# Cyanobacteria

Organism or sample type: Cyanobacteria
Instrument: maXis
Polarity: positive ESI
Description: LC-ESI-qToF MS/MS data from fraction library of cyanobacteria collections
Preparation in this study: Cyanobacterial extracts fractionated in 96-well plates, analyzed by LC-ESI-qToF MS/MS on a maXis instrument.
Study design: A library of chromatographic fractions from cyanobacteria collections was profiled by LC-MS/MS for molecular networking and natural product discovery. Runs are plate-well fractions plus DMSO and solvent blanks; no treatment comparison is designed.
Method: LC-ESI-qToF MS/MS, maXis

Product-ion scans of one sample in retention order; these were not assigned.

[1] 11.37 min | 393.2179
94.917 84
109.098 84
153.053 84
158.963 95
216.918 98
226.949 60
295.321 84
302.180 84
328.148 84
348.120 84
390.253 100
390.410 86
391.177 98

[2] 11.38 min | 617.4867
129.988 33
135.871 37
152.045 39
209.113 32
223.132 42
226.960 54
246.130 31
285.246 42
311.193 36
318.074 34
333.716 45
358.057 39
371.168 36
407.266 50
450.336 33
479.336 50
483.926 33
505.353 31
529.143 36
542.299 39
547.381 31
578.942 33
582.424 43
582.902 33
602.435 32
603.491 39
614.349 100
615.348 51

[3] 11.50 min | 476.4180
78.908 100
167.067 58
176.068 63
189.011 60
190.132 55
220.145 60
226.220 57
235.094 68
238.257 60
272.981 80
276.227 82
278.996 55
340.318 66
348.299 69
357.259 54
416.361 65
429.326 54
462.514 68
473.311 74
473.406 65
473.489 65
474.310 63
474.359 62
474.802 69

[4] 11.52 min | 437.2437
165.013 34
184.888 57
195.844 41
226.969 35
252.876 31
320.863 31
340.142 39
369.066 37
371.160 100
372.185 36
388.168 36
401.331 36
421.352 42
434.286 35
435.205 38
435.406 39

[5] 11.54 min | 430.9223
76.007 3
158.964 20
167.892 2
194.093 3
226.951 100
227.952 4
294.937 3
311.294 3
320.864 2
331.132 2
343.210 2
360.204 3
361.121 2
362.189 3
362.927 2
364.172 2
385.291 2
388.850 2
427.305 2
428.305 2
429.173 5
429.317 13

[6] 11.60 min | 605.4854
133.101 10
153.132 9
154.089 11
158.959 10
191.085 9
226.950 13
239.234 8
249.152 12
255.223 9
282.311 8
296.327 8
307.220 9
313.272 9
319.221 15
320.192 8
336.921 10
337.197 8
375.250 8
419.318 9
445.328 10
507.395 8
519.240 8
521.578 11
538.268 9
541.436 8
563.411 9
572.333 11
603.455 100

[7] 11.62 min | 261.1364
236.864 68
259.075 100
259.118 63
259.168 62
259.207 51
259.279 49

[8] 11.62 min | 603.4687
226.948 78
277.176 56
284.292 71
295.933 55
296.200 53
307.221 100
317.168 50
319.225 51
333.948 56
334.960 51
362.279 65
375.250 54
400.203 53
465.518 54
469.922 53
475.143 72
475.408 50
503.341 50
511.874 63
529.403 54
535.313 56
538.610 51
546.598 58
600.403 54
600.469 59
601.345 55
601.388 60
601.501 68

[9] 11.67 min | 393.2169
158.961 46
165.046 27
189.047 25
226.949 74
227.011 26
270.249 25
291.187 24
325.047 23
349.957 28
351.986 24
375.332 25
391.191 25
391.248 26
391.317 25
391.357 100

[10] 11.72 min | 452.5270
117.102 69
135.012 66
189.162 60
207.092 56
219.853 53
226.947 55
236.898 71
239.159 68
251.006 58
261.024 53
277.097 56
289.136 68
320.862 56
325.065 52
336.029 60
340.359 55
363.288 64
378.168 68
382.916 74
383.196 56
383.243 55
385.176 91
411.369 57
449.280 100
450.096 58
450.273 94
450.370 99
450.746 62

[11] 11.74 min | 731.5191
158.962 18
226.949 93
265.954 18
317.174 33
362.924 40
397.651 16
430.915 100
495.556 16
498.898 26
524.825 20
551.391 18
552.388 21
565.417 16
566.898 18
617.438 19
618.468 19
629.432 23
630.443 26
698.480 24
727.455 60
727.505 31
728.011 46
728.458 48
728.502 53
729.005 29
729.535 22
729.599 23
729.695 24

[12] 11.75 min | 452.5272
188.978 46
216.918 47
221.100 45
226.948 100
228.266 55
245.101 43
259.025 58
261.018 56
263.128 38
298.029 41
362.124 57
379.170 38
385.240 49
386.979 41
407.238 45
407.270 49
409.349 44
412.112 43
436.415 44
448.345 26
450.245 54

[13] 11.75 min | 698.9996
120.986 9
146.114 11
158.966 17
195.151 9
221.189 9
226.951 100
242.924 9
294.934 25
348.867 9
362.922 35
407.274 9
414.333 9
423.896 9
430.911 57
466.972 9
519.055 12
563.204 9
566.889 43
575.342 9
634.882 22
659.308 10
666.544 9
669.471 13
676.850 9
695.619 17
696.672 15
697.456 10
697.482 19

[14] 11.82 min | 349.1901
94.919 65
160.136 50
279.152 63
347.168 100
347.252 62

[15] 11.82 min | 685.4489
136.914 11
152.116 12
156.986 12
197.969 17
200.946 11
209.124 10
226.955 30
233.121 11
277.165 9
294.945 9
296.094 9
311.312 12
341.311 10
349.197 100
371.160 9
384.245 9
405.225 40
427.229 11
430.929 9
538.232 9
577.712 9
584.650 10
601.287 10
621.895 9
642.880 10
650.497 10
651.158 13
683.430 67

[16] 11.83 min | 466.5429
129.988 40
132.975 42
149.025 57
158.962 100
183.088 40
197.978 38
201.073 41
226.953 89
227.950 39
257.148 48
265.959 26
336.171 41
380.144 45
408.170 57
417.763 48
463.287 99
463.770 41
464.082 41
464.159 63
464.295 80
464.508 36
464.789 51

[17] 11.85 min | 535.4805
86.107 42
116.106 47
129.985 45
226.952 78
265.963 73
266.964 61
281.070 50
282.303 54
284.336 59
289.806 51
295.190 56
381.370 50
400.179 47
401.937 46
409.054 46
436.419 47
447.771 42
453.790 50
494.528 59
494.561 58
495.535 42
506.570 45
532.388 47
532.549 100
532.838 55
533.275 59
533.368 66
533.540 74

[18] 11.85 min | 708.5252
158.960 15
198.959 8
223.132 9
226.947 26
227.969 9
243.943 9
308.107 9
363.177 15
419.294 11
430.921 10
433.925 9
437.885 9
439.200 45
477.067 9
494.561 12
495.266 90
496.267 28
497.266 20
507.131 9
551.328 81
552.325 37
556.770 10
607.386 29
620.406 9
638.275 9
663.450 100
664.448 37
665.455 47

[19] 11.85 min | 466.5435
92.982 35
158.967 58
199.096 33
242.278 20
249.146 42
265.960 56
295.943 30
296.334 32
313.363 30
353.813 32
362.931 34
378.190 30
380.990 32
421.158 28
421.342 27
422.957 35
423.364 35
424.371 27
427.266 28
430.080 30
432.101 39
444.195 30
463.300 100
463.775 38
464.278 45
464.326 32
464.737 33
464.776 33

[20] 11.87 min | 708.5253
226.950 8
237.103 3
242.224 3
294.941 4
307.110 3
383.141 9
384.146 3
430.909 4
439.204 31
440.209 9
495.265 100
496.268 42
496.369 3
496.671 5
497.269 13
551.328 58
552.329 22
553.332 8
554.328 4
607.391 31
608.388 11
609.409 4
663.453 85
664.459 33
665.465 5
666.446 4
704.455 4
705.458 9

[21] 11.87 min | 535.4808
158.962 57
165.011 43
184.888 47
193.118 41
200.202 44
226.950 64
228.952 43
254.280 47
265.965 88
270.316 55
279.158 54
282.315 53
284.296 100
312.325 45
318.794 45
324.323 39
371.244 45
400.829 41
453.781 59
471.797 45
494.455 40
496.365 40
501.357 40
502.935 47
532.407 50
532.536 44
533.552 43
533.836 47

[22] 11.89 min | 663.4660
158.964 34
184.888 23
226.951 58
272.192 14
362.926 65
363.921 14
383.140 45
384.151 18
430.915 35
438.100 14
439.203 71
485.937 16
495.266 71
496.270 52
497.274 15
505.384 14
514.914 13
525.294 13
531.383 14
551.332 36
605.918 14
607.389 100
608.391 25
639.407 15
651.888 13
661.450 48
661.499 17
661.959 13

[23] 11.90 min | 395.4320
97.103 7
125.139 6
139.147 13
158.961 11
184.212 6
200.106 5
211.236 7
214.221 6
226.950 6
265.286 5
313.168 7
352.811 5
393.209 100

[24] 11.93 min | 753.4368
94.105 4
164.164 6
207.150 5
211.050 6
216.973 4
227.011 7
332.899 6
352.908 6
435.516 5
515.601 7
516.654 5
553.479 4
607.533 5
644.013 5
664.772 5
683.647 5
684.593 5
685.609 100
686.610 47
687.613 8
688.615 10
696.604 5
703.048 5
703.606 5
750.688 6
750.735 7
750.845 6
751.688 7

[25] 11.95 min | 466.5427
159.000 47
171.109 69
198.025 47
227.011 100
245.160 52
260.014 41
260.081 56
261.010 43
266.028 77
293.108 41
328.371 41
381.242 51
393.322 57
463.418 37
463.896 60
464.406 36

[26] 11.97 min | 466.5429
141.122 58
149.022 39
226.946 45
242.285 81
265.959 47
267.136 49
270.308 62
276.133 43
358.327 38
389.179 43
394.229 38
399.204 48
430.927 43
462.474 54
463.296 100
463.379 36
463.785 78
464.239 45
464.274 43
464.377 36
464.415 44
464.525 34
464.883 37

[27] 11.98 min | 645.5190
165.013 70
184.893 82
200.001 69
242.927 66
243.936 75
275.241 67
292.968 85
335.186 72
335.273 64
349.206 64
362.931 77
363.218 64
371.926 77
372.176 70
373.113 77
401.940 67
481.258 100
507.141 74
579.319 67
579.453 64
593.396 69
607.191 64
642.458 80
642.677 66
642.906 66
643.292 90
643.441 79
643.525 89

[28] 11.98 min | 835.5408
122.850 8
158.962 23
170.160 10
171.109 8
173.078 70
174.072 8
176.145 12
178.155 10
226.950 100
294.939 12
362.923 15
430.913 25
432.929 8
487.333 13
498.901 11
566.886 27
568.909 9
629.086 9
634.873 20
653.097 10
687.432 8
700.897 10
702.861 26
770.838 10
771.485 11
773.115 9
831.618 9
833.709 9

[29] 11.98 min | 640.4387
108.079 45
151.124 53
165.133 52
184.891 47
226.947 51
228.957 50
263.935 49
265.964 96
266.964 41
283.266 45
306.896 41
331.182 46
338.876 43
385.239 54
386.295 43
437.154 43
441.213 48
497.276 78
555.245 43
559.280 54
559.572 41
569.323 100
570.318 55
573.337 41
606.382 46
606.524 42
621.353 43
638.394 51

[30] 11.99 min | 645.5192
108.079 38
133.108 44
207.060 40
210.110 42
226.952 100
278.185 44
284.262 49
306.137 53
311.277 42
318.158 39
362.927 91
363.214 62
367.339 59
371.159 41
439.141 62
439.196 60
478.373 42
507.319 50
524.428 52
528.822 41
548.960 49
624.065 42
637.024 39
642.436 53
642.599 58
643.408 53
643.448 79
643.933 47

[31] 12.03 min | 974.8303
158.966 15
226.953 100
226.993 10
227.962 11
265.967 12
294.945 10
362.926 30
363.941 11
397.172 10
430.911 32
441.307 11
446.295 14
494.567 13
498.911 10
529.154 13
561.312 11
566.888 17
573.184 11
590.201 15
591.247 15
634.641 11
666.812 11
670.172 12
702.854 18
765.522 10
770.852 13
824.313 11
955.520 12

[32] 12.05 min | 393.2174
159.004 100
159.985 52
216.973 37
227.006 70
261.183 48
265.240 42
315.846 35
391.307 34
391.370 35
391.413 43

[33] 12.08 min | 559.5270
159.039 41
217.036 38
227.057 100
227.239 33
233.220 34
236.248 41
281.255 36
310.780 65
316.350 53
331.327 42
351.426 44
380.085 36
393.360 36
420.993 35
422.981 35
467.097 36
477.480 33
495.677 34
501.451 46
516.763 61
529.569 53
557.578 66
557.704 34
557.735 66

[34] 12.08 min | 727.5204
159.045 6
217.031 7
218.040 7
227.065 13
321.020 11
431.114 7
442.468 6
464.760 7
468.544 8
489.112 6
531.598 6
535.613 7
545.987 6
557.124 9
577.636 7
593.121 8
610.816 7
657.833 6
661.863 8
677.881 6
685.768 100
685.923 6
686.772 50
687.780 13
688.776 12
690.582 6
725.734 12
725.886 13

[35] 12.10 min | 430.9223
85.864 5
90.994 4
144.904 4
159.003 20
180.121 6
224.984 5
227.007 100
259.173 4
266.040 4
298.093 5
319.205 4
363.008 5
370.447 4
429.282 8
429.391 7
429.420 10

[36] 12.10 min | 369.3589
77.024 42
79.028 31
109.131 59
121.131 35
123.147 54
133.135 49
135.154 48
136.153 38
137.168 39
149.169 62
159.160 33
161.167 74
175.195 41
189.210 76
201.215 34
203.227 59
207.261 71
208.259 35
215.227 61
216.240 32
219.264 44
231.265 45
233.278 36
243.273 84
259.304 100
287.344 70
301.365 75
369.355 66

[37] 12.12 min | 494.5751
158.964 55
161.868 23
226.949 100
242.246 46
242.285 39
253.126 29
270.299 30
272.320 23
285.300 24
318.780 23
332.197 28
356.976 35
357.149 23
453.377 25
454.378 49
455.313 39
469.788 32
491.439 49
492.333 23
492.492 24
492.549 26

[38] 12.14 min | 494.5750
99.103 6
127.027 8
159.005 6
166.095 6
216.972 7
227.003 100
240.197 7
277.216 6
278.865 6
305.009 7
310.358 7
359.212 7
363.009 29
363.867 7
385.105 7
431.016 13
453.888 7
455.505 7
460.891 10
472.436 7
477.585 12
481.534 6
484.522 9
489.915 7
491.414 7
491.552 8
492.532 7
492.684 6

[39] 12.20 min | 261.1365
85.873 78
248.292 85
259.131 96
259.157 85
259.193 100

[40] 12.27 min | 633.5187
122.133 6
159.039 23
160.047 5
227.061 100
228.062 6
252.210 5
291.329 6
295.078 8
358.441 5
363.046 5
363.100 100
364.106 7
377.665 6
415.405 5
431.122 94
431.419 5
432.127 8
499.142 18
512.194 4
558.822 5
567.161 18
568.169 5
569.581 7
630.849 5
631.574 8
631.671 9
631.791 46
631.869 9

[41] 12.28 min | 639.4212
130.053 34
159.036 43
163.111 41
227.056 100
231.101 41
243.246 36
271.277 33
295.327 83
301.351 32
331.328 36
337.104 36
365.333 35
371.343 34
371.446 35
424.519 38
431.127 33
432.128 39
437.409 34
440.365 37
449.422 40
465.460 38
470.141 33
473.119 36
524.864 36
527.627 34
570.587 59
635.815 33
637.645 73

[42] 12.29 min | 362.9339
88.093 3
90.996 4
92.003 3
105.021 4
113.075 4
134.151 4
137.150 3
152.842 3
159.002 84
159.817 4
160.001 3
221.056 4
226.895 3
227.006 100
228.008 3
271.225 3
273.120 3
293.212 3
295.010 7
309.165 3
317.285 3
328.263 3
337.133 3
360.215 3
360.328 3
361.200 5
361.241 8
361.327 12

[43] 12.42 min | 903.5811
226.952 58
294.940 12
362.928 35
430.915 22
498.902 21
503.255 31
521.257 13
522.255 11
537.253 26
538.256 30
539.257 25
540.263 10
547.234 8
565.242 38
566.237 14
581.280 17
606.235 17
607.253 22
608.261 11
625.263 100
626.266 37
627.278 8
633.507 9
634.874 40
702.865 21
770.854 47
838.847 16
885.559 12

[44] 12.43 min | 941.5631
158.959 16
160.973 10
200.954 8
219.143 10
226.950 100
246.861 8
294.935 10
341.288 9
362.922 14
363.942 8
364.944 8
385.909 8
430.913 15
499.914 8
538.226 8
543.236 8
556.851 8
560.247 9
566.898 13
646.221 8
661.508 9
741.888 10
771.480 8
874.335 8
899.818 9
937.698 12
939.527 11
941.552 20

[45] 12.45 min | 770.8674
135.034 7
135.053 8
137.047 10
158.963 34
160.968 7
226.950 100
230.001 7
247.077 7
271.143 7
282.142 7
294.942 9
347.174 7
362.925 22
364.930 7
379.282 7
430.914 24
482.189 7
498.899 32
499.915 8
523.426 7
566.889 41
634.876 15
690.530 9
694.836 7
702.869 12
767.482 7
767.575 7
767.835 7

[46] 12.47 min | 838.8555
90.975 6
158.962 31
226.950 96
265.957 6
291.179 8
294.935 9
362.925 25
362.979 6
364.931 6
430.912 37
438.186 11
498.901 25
500.903 7
537.923 7
564.909 11
566.888 100
567.891 17
568.890 7
631.486 6
633.465 6
634.553 8
634.874 69
635.887 8
671.736 7
702.862 46
703.857 6
770.848 20
771.505 8

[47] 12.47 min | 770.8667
158.962 28
174.994 9
226.951 100
227.949 9
228.958 8
245.146 8
265.958 8
291.226 11
296.830 11
331.196 9
362.924 24
430.911 39
431.907 16
473.006 9
491.872 10
495.831 9
498.900 43
523.438 11
566.892 26
567.900 8
604.055 9
634.876 16
635.870 15
702.375 8
702.845 15
727.510 9
767.446 8
768.787 9

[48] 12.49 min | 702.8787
158.963 15
226.950 62
294.936 9
331.088 4
362.926 38
364.923 4
369.366 4
425.063 4
430.913 100
431.914 8
432.918 4
443.816 4
498.899 33
499.896 4
556.877 4
563.146 4
566.888 30
567.896 6
568.902 4
570.476 4
631.486 10
632.497 6
633.526 4
634.870 16
698.485 4
698.981 9
699.407 4
699.732 4

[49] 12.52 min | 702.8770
109.106 3
158.967 12
226.957 41
227.963 4
293.967 3
294.946 3
362.933 26
401.770 2
401.941 3
430.923 100
431.923 7
431.978 5
432.926 5
495.143 2
496.938 3
498.909 22
499.916 4
566.902 26
567.028 3
567.914 3
568.902 4
631.493 3
632.508 3
633.521 3
634.887 5
699.499 5
699.772 3
702.882 3
